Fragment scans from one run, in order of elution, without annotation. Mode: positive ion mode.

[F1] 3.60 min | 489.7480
vs, > 50 %: [187.1073]
s, 15–50 %: [382.6995 383.2026 142.0853 70.0658 263.1398 136.0749 356.1578]
m, 4–15 %: [188.1100 189.0881 296.1237 127.0862 451.2700 373.1812 453.2124 157.1003 434.2360 470.2379 169.0959 226.0826 217.0804 129.1008 215.1046 269.1257 275.1496 383.7004 326.1602 488.2466]

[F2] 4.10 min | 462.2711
vs, > 50 %: [233.1288 136.0764 405.7312 235.1438]
s, 15–50 %: [261.1237 406.2299 239.1503 86.0972 434.2419 70.0657 275.1507 402.2155 437.2519 263.1396 234.1323 451.2658 419.2401 295.1640]
m, 4–15 %: [321.1484 115.0873 406.7332 349.1815 137.0775 338.1781 112.0867 262.1290 236.1465 435.2433]

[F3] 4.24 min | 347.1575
vs, > 50 %: [136.0751]
s, 15–50 %: [272.1319 301.1434 119.0490 310.1468 91.0549 110.0711 276.1183 271.1278]
m, 4–15 %: [137.0791 70.0657 199.1252 223.1535 314.1359 319.1535 251.1466 178.1376 147.0432 300.1415 333.1637 259.1297 323.1364 324.1610 149.0683 267.1234 228.0791 166.0634 263.1287]

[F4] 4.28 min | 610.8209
vs, > 50 %: [263.1393 217.1328]
s, 15–50 %: [226.1537 129.1027 389.2215 245.1291]
m, 4–15 %: [326.1679 166.0833 197.1290 70.0649 588.2982 264.1492 120.0816 209.0919 219.1491 136.0734 218.1367 361.2231 417.2140 390.2239 589.3047 181.1003 183.1508 551.3200 489.2390 169.1366 227.1537 247.1427]

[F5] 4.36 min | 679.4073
vs, > 50 %: [213.1235]
s, 15–50 %: [245.1269]
m, 4–15 %: [360.1928 214.1254 217.1333 116.0702 316.1651 247.1436 263.1400 70.0662 219.1504 431.2280 638.3501 120.0797 308.1989]

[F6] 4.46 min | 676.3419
vs, > 50 %: [213.1233 263.1393]
s, 15–50 %: [226.1554]
m, 4–15 %: [264.1424 70.0658 214.1257 211.1455 217.1334 376.1680 166.0866 638.3525 120.0800 181.0980 308.1966 537.3014 104.0526 229.1018 116.0712 169.1357 129.1019 409.2484 389.2192 326.1736 197.1272 676.3453 86.0964 183.1488 209.0914]

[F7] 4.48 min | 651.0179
vs, > 50 %: [219.1496 120.0801 247.1444]
s, 15–50 %: [227.1036 217.1343 169.0983 245.1284 326.1721 141.1015]
m, 4–15 %: [220.1526 199.1073 70.0658 129.1015 218.1343 317.1449 333.1925 374.1694 121.0851 243.1328 318.1828 186.1235 248.1456 545.2914 316.1649 244.0948 462.2358 629.3307 473.2383]

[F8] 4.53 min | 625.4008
vs, > 50 %: [622.0287]
s, 15–50 %: [623.0324]
m, 4–15 %: [540.0057 625.4035 558.0167]

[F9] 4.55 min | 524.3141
vs, > 50 %: [136.0755]
s, 15–50 %: [249.1602]
m, 4–15 %: [258.1075 86.0971 401.2857 137.0779 288.2018 371.1942 271.1772 514.3749 240.0988 214.1550 119.0485 102.0554 243.1333 175.1183]

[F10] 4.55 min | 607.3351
vs, > 50 %: [230.1135]
s, 15–50 %: [337.2235 185.1650 365.2189 213.1592 183.1487 213.0862]
m, 4–15 %: [217.1359 136.0764 231.1162 155.0822 245.1281 594.3273 399.1989 133.0605 376.2255 408.1936 338.2287 70.0663 246.1329 581.3461 366.2224 240.1682 252.1354]

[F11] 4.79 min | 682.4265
vs, > 50 %: [185.1659 510.8041 231.1706 213.1600 511.3024]
s, 15–50 %: [211.1444 567.3450 404.7283 86.0969 183.1494 461.2702 441.3081 567.8466 324.2287 70.0659 448.2794 462.2753 405.2324 186.1665 511.8062 623.8836 553.3509 376.2169 553.8472]
m, 4–15 %: [169.1362 517.8104 461.7736 447.2712]

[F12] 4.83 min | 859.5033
vs, > 50 %: [859.5010 230.1142 258.1084 169.1336]
s, 15–50 %: [730.9501 850.9995 731.4556 197.1299 850.5003 454.2324 851.4960 231.1710 437.2075 616.3696 240.0965 441.3058 615.8726 409.2062 310.2143 211.1434 567.3124 731.9547 355.1609 672.4160 338.1347 212.1043 183.1504 744.9235]

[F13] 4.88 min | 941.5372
vs, > 50 %: [941.5366 292.1292 421.1721]
s, 15–50 %: [136.0755 441.3076 181.0974 730.3775 730.9536 731.4539 231.1706 826.4545]
m, 4–15 %: [825.9542 882.9962 422.1750 882.4951 617.2927 197.1287 211.1440 615.8706 293.1319 258.1085 275.1023 169.1343 826.9543 310.2132 324.2284 731.3802 616.3738]

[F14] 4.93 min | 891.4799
vs, > 50 %: [725.4194 475.2221 583.3204 227.1029 326.1721]
s, 15–50 %: [230.1140 331.1595 707.4061 726.4194 296.1970 626.3522 476.2252 584.3312 395.2683 455.2667 249.1266 397.2466 199.1082 527.2858 342.1827 298.1768 708.4128 197.1291 809.4210]
m, 4–15 %: [496.3095 228.1066 150.0597 430.2257]

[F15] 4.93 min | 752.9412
vs, > 50 %: [360.1930 263.1387]
s, 15–50 %: [361.1939]
m, 4–15 %: [264.1409 211.1448 751.4328 638.3492 129.1026 362.2030 195.1114 620.3408 183.1516 342.1806 459.2654 126.0516]

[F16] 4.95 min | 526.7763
vs, > 50 %: [120.0804]
s, 15–50 %: [219.1484 227.1029 217.1342 166.0847 245.1269 169.0957 471.2244 199.1084 318.1813 326.1703]
m, 4–15 %: [247.1433 141.1016 228.1069 316.1643 121.0830 374.1693 415.2322 218.1369 298.1805 342.1799 420.2277 473.2386 265.1552 491.2574 296.1641 72.0819 472.2241]

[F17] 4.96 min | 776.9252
vs, > 50 %: [227.1019 475.2211 583.3219 496.3146 397.2435]
s, 15–50 %: [326.1718 199.1078 298.1757 476.2237 455.2687 497.3164 584.3309 398.2495 249.1265 342.1808]
m, 4–15 %: [296.1945 472.2926 228.1042 475.7914 297.1864 197.1291 101.0712 477.2230 345.7170 427.2632 395.2625 327.1661 456.2629]

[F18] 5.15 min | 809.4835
vs, > 50 %: [473.2756]
s, 15–50 %: [474.2806]
m, 4–15 %: [376.2224 342.1819 475.2814 751.4363 245.1297 279.1690 120.0807 217.1337 572.3436 638.3529]

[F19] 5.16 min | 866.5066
vs, > 50 %: [473.2766]
s, 15–50 %: [474.2805]
m, 4–15 %: [376.2247 862.4811 863.4872 475.2811 360.1955 228.1357 862.9807 638.3489 200.1408 245.1288 342.1842 572.3463 377.2234 279.1718]

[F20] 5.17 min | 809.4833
vs, > 50 %: [473.2760]
s, 15–50 %: [474.2798 376.2237]
m, 4–15 %: [342.1819 245.1283 751.4345 279.1714 638.3503 120.0812 217.1333 475.2797 183.1493 360.1914 572.3476]

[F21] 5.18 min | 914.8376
vs, > 50 %: [583.3239 475.2235 653.3610 227.1029 340.1626]
s, 15–50 %: [453.2472 326.1704 342.1835 654.3654 455.2655 226.1188 584.3243 249.1267 638.3539 635.3555 908.4888 199.1077 296.1977 620.3410 809.4252 454.2467 476.2271 425.2504 636.3414 473.2848 834.4728]
m, 4–15 %: [522.2747 545.8002]

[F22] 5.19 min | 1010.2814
vs, > 50 %: [640.3679 392.1911]
s, 15–50 %: [323.1740 410.2035 641.3682 491.2602 821.4259 708.3312 313.1508 120.0811 187.1080 543.3117 393.1942 395.2276 231.1696 673.3438 226.1178]
m, 4–15 %: [295.1802 492.2662 526.2643 909.1447 1007.5358 295.1425 394.2046 458.1925 481.2827 382.2061 212.1372]

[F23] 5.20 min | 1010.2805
vs, > 50 %: [640.3632 392.1924]
s, 15–50 %: [410.2035 323.1693 641.3687 491.2604 393.1976 526.2695 120.0801 395.2303 708.3317 296.1582]
m, 4–15 %: [509.2716 821.4175 226.1175 673.3432 295.1416 382.2104 367.2345 313.1477 543.3177 822.4169 187.1085 195.1105 231.1698 212.1382 909.1358 787.4362]

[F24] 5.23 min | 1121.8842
vs, > 50 %: [441.3066 730.9516 310.2128 169.1339 197.1286 731.4528 231.1702 120.0809 136.0754 213.1593 258.1082 1008.8788 1008.5444 185.1643 1094.6729 421.1727]
s, 15–50 %: [744.0781 830.7961 86.0964 743.7435 292.1285 731.9580 211.1441 354.2143 868.8246 744.4157 1008.2130 830.4634]

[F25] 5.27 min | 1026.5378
vs, > 50 %: [300.1910 201.1236]
s, 15–50 %: [475.2203 173.1283 340.1618 463.2574 301.1951]
m, 4–15 %: [326.1744 136.0743 638.3478 227.1034 583.3236 226.1176 710.0342 453.2491 217.1321 197.1279 464.2604 435.2583 255.1694 709.7004 245.1253 235.1411 988.5256 249.1265 476.2252 537.3046 989.0292]

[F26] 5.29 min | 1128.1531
vs, > 50 %: [1128.1543 261.1593 374.2440]
s, 15–50 %: [794.4076 441.3060 795.4102 233.1643 292.1279 665.3688 405.2119 421.1689 262.1634 211.1442]
m, 4–15 %: [1069.6154 537.3089 258.1090 1103.6130 1094.6750 1013.0701 231.1730 509.3122 86.0967 375.2498 120.0821 310.2116 1012.5667 324.2257 442.3139]

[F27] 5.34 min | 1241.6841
vs, > 50 %: [441.3064 1131.5770 1151.6962 1131.0736 864.4519 730.9529 920.9933 864.9531 649.3213 1241.6824 921.4938 734.3743 807.9079 1132.0760 1152.6943 808.4102 731.4527]
s, 15–50 %: [865.4557 649.8253 722.8577 734.8765 779.3995 613.8017 1094.6727 231.1708 779.9003 233.1291 421.1706]

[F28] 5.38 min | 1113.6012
vs, > 50 %: [583.3236 475.2201 227.1023]
s, 15–50 %: [326.1706 1057.5309 1032.6086 728.3931 638.3498 584.3246 455.2656 476.2252 453.2441 340.1603 1058.5470 891.4579 249.1263 1033.6104 729.3961 640.3558 360.1942 296.1974 395.2633 365.2184]
m, 4–15 %: [908.4866 892.4568 710.3843 337.2250 609.3380]

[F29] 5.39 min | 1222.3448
vs, > 50 %: [698.3867 583.3243]
s, 15–50 %: [455.2671 699.3918 1032.6095 226.1183 584.3268 340.1624 638.3511 342.1809 1033.6132 300.1919 227.1039 453.2466 968.5280 968.0186 244.1295]
m, 4–15 %: [707.3739 472.2916 409.2460 463.2530 308.1964 933.5393 365.2192 201.1241 864.4566 700.3918 639.3541]

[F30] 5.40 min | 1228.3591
vs, > 50 %: [698.3901 583.3226 1032.6086]
s, 15–50 %: [455.2650 300.1909 227.1023 340.1640 584.3258 699.3910 638.3491 244.1294 226.1182 342.1823 707.3785 876.4877 1033.6071 968.5204 201.1233 453.2442 968.0117 933.5400]
m, 4–15 %: [463.2497 242.1486 472.2883 819.4603 409.2470 876.9897 197.1281]

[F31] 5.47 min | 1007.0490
vs, > 50 %: [475.2213 583.3253 227.1020 300.1917 326.1718]
s, 15–50 %: [340.1624 638.3476 455.2649 201.1236 584.3266 249.1274 453.2449 476.2264 199.1086 908.4838 365.2181 342.1821 707.3774 226.1179 933.5446 150.0585 463.2534 296.1980 809.4171 609.3386]
m, 4–15 %: [968.0231 537.3012 620.3369]

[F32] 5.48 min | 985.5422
vs, > 50 %: [475.2234 583.3275 227.1024 340.1616]
s, 15–50 %: [584.3265 249.1286 638.3483 326.1703 455.2600 213.1625 476.2223 245.1314 924.5049 537.3031 809.4210 453.2453 226.1171 199.1070 925.0101 908.4836 217.1358 296.1988 342.1812 312.1678 185.1659 472.2957 136.0779 197.1292]

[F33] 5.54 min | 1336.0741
vs, > 50 %: [457.2654 583.3228]
s, 15–50 %: [1039.5829 326.1714 638.3484 458.2658 227.1030 1032.6121 584.3232 1040.5801 585.3279 409.2430]
m, 4–15 %: [340.1592 1033.6071 1071.5953 455.2687 707.3810 308.2011 968.0189 300.1856 682.3893 475.2248 296.1994 908.4903 639.3511 463.2535 453.2413 555.3334]

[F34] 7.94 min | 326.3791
vs, > 50 %: [326.3787]
s, 15–50 %: [186.2215]

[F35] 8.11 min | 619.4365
vs, > 50 %: [619.4384 540.0064]
s, 15–50 %: [477.9890 558.0174 475.9931 393.9686]
m, 4–15 %: [455.9891 415.9708 331.9552 413.9774 351.9585 541.0088 457.9843 289.9417]
w, ≤ 4 %: [478.9872 353.9565 373.9626 291.9386]

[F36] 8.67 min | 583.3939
vs, > 50 %: [583.3938]
m, 4–15 %: [580.3825 563.3679]

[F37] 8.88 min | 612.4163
vs, > 50 %: [612.4140]
m, 4–15 %: [447.2925]

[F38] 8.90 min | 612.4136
vs, > 50 %: [612.4114]
m, 4–15 %: [447.3028]

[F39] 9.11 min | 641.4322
vs, > 50 %: [641.4357]
m, 4–15 %: [391.3077]
w, ≤ 4 %: [389.2411]

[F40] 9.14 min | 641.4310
vs, > 50 %: [641.4355]
m, 4–15 %: [283.2581]
w, ≤ 4 %: [563.3629]

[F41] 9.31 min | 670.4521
vs, > 50 %: [670.4539]
m, 4–15 %: [622.0335 389.2544 117.0914]

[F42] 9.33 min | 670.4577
vs, > 50 %: [670.4570]
m, 4–15 %: [447.2926]
w, ≤ 4 %: [175.1377 186.1226 283.2646]

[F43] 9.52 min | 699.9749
vs, > 50 %: [699.9771]
m, 4–15 %: [603.5323 175.1329 604.5300]

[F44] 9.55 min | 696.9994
vs, > 50 %: [505.3321]

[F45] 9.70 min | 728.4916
vs, > 50 %: [728.4996]
m, 4–15 %: [505.3426 157.1030]

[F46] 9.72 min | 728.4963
vs, > 50 %: [728.4957]
m, 4–15 %: [447.2839 233.1764]

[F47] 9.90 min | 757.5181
vs, > 50 %: [757.5204]
m, 4–15 %: [184.0762 755.4564]
w, ≤ 4 %: [621.4207 389.2588]

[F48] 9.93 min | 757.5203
vs, > 50 %: [757.5189]
m, 4–15 %: [184.0728 447.2897]
w, ≤ 4 %: [505.3349 117.0909 737.5071 186.1225]

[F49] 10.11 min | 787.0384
vs, > 50 %: [787.0425]
s, 15–50 %: [184.0740]
m, 4–15 %: [785.5262 447.2948]
w, ≤ 4 %: [389.2532 679.4688 621.4307]

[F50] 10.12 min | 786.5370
vs, > 50 %: [786.5400]
s, 15–50 %: [184.0723]
w, ≤ 4 %: [447.2870 563.3786 505.3362 621.4202 186.1231 99.0799 117.0892]

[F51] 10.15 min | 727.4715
vs, > 50 %: [727.4714]
m, 4–15 %: [200.1195 87.0430 476.2879 704.9686 704.4596 705.4661]

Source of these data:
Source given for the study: food metagenome
MS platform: maXis
Run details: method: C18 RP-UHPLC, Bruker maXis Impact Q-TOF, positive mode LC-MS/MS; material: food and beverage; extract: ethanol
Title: Global Foodomics dataset 3500
